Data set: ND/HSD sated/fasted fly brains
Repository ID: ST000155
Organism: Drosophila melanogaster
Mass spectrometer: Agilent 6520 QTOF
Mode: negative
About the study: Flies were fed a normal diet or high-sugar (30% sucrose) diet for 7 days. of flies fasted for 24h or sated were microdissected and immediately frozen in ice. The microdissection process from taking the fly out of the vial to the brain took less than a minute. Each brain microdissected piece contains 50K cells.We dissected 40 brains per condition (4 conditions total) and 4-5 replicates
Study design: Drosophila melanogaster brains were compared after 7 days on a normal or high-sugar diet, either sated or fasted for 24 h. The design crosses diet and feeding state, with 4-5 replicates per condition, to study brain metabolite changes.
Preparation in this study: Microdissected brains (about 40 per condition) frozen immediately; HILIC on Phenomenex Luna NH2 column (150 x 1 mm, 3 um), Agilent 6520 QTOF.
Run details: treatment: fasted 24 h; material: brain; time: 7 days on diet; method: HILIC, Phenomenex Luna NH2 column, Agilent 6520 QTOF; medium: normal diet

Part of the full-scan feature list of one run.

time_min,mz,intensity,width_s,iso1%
0.13,212.915,8.8e2,7,-
0.14,274.877,6.7e2,7,-
0.16,314.906,6.9e2,16,-
0.21,330.915,7.0e2,11,-
0.24,176.982,8.0e2,19,-
0.26,274.882,8.5e2,21,-
0.26,727.992,7.6e2,48,-
0.26,214.909,6.9e2,11,-
0.26,374.853,6.6e2,6,-
0.28,794.009,1.2e3,4,-
0.28,807.989,9.4e2,50,-
0.28,440.873,8.6e2,21,-
0.29,440.867,7.8e2,21,-
0.34,285.048,1.1e3,23,-
0.36,199.170,1.1e3,16,-
0.38,134.971,8.8e2,9,-
0.38,257.924,7.3e2,25,-
0.39,234.926,1.0e3,15,-
0.39,395.865,7.9e2,13,-
0.39,150.939,7.0e2,8,-
0.41,312.906,1.1e3,45,-
0.41,706.997,6.8e2,6,-
0.44,318.889,6.7e2,36,-
0.46,150.936,9.1e2,34,-
0.51,174.955,2.3e3,73,-
0.51,156.947,1.5e3,32,-
0.51,249.026,1.4e3,8,-
0.51,152.932,8.2e2,35,-
0.51,330.917,7.9e2,6,-
0.54,253.019,1.0e3,27,-
0.54,186.974,1.0e3,50,-
0.56,969.003,7.9e2,50,-
0.56,254.900,6.7e2,8,-
0.58,121.031,8.9e2,23,-
0.59,476.843,6.6e2,6,-
0.61,247.049,1.4e3,18,-
0.61,234.922,1.3e3,50,-
0.63,214.912,8.9e2,28,-
0.63,209.065,7.3e2,10,-
0.63,212.915,7.2e2,17,-
0.66,338.900,1.0e3,8,-
0.66,263.047,6.8e2,14,-
0.68,233.923,1.5e3,90,-
0.73,233.045,1.5e3,47,-
0.74,335.903,1.4e3,18,-
0.74,352.855,9.5e2,55,-
0.74,274.879,8.7e2,27,-
0.76,177.040,1.1e3,50,-
0.76,176.931,8.7e2,20,-
0.78,253.020,6.9e2,29,-
0.83,794.007,2.1e3,5,-
0.83,1031.981,1.6e3,5,-
0.83,285.046,1.1e3,54,-
0.83,1030.012,1.1e3,49,-
0.83,706.997,8.6e2,24,-
0.83,606.001,7.5e2,5,-
0.83,395.869,7.0e2,33,-
0.83,709.943,6.9e2,16,-
0.84,338.897,1.3e3,37,-
0.86,397.864,8.2e2,17,-
0.86,212.073,7.3e2,13,-
0.89,257.925,8.3e2,55,-
0.89,414.868,7.3e2,8,-
0.93,435.083,1.1e3,37,-
0.93,254.906,7.7e2,8,-
0.93,212.076,7.5e2,6,-
0.96,193.054,1.1e3,49,-
0.96,370.869,7.1e2,15,-
0.99,1042.035,6.6e2,7,-
1.03,335.900,1.6e3,42,-
1.03,358.879,8.7e2,44,-
1.03,195.032,6.7e2,32,-
1.04,176.982,9.1e2,46,-
1.04,254.903,8.2e2,8,-
1.06,259.920,6.9e2,15,-
1.09,312.907,9.1e2,19,-
1.09,261.057,7.9e2,32,-
1.14,176.931,8.9e2,28,-
1.19,270.880,1.8e3,24,-
1.19,247.049,1.3e3,17,-
1.19,283.266,1.3e3,6,-
1.21,352.858,7.3e2,24,-
1.24,233.047,1.0e3,8,-
1.24,318.887,7.4e2,23,-
1.26,129.092,7.6e2,50,-
1.29,270.882,1.4e3,24,-
1.34,397.865,7.1e2,14,-
1.38,285.044,1.0e3,7,-
1.38,253.019,6.8e2,24,-
1.41,233.044,1.0e3,21,-
1.43,310.903,7.7e2,15,-
1.44,214.913,7.4e2,13,-
1.46,261.060,1.7e3,7,-
1.46,1031.982,1.2e3,5,-
1.46,807.995,1.2e3,6,-
1.46,794.007,1.1e3,5,-
1.46,958.975,1.1e3,19,-
1.46,968.996,9.3e2,13,-
1.46,310.898,9.0e2,11,-
1.46,227.200,7.8e2,41,-
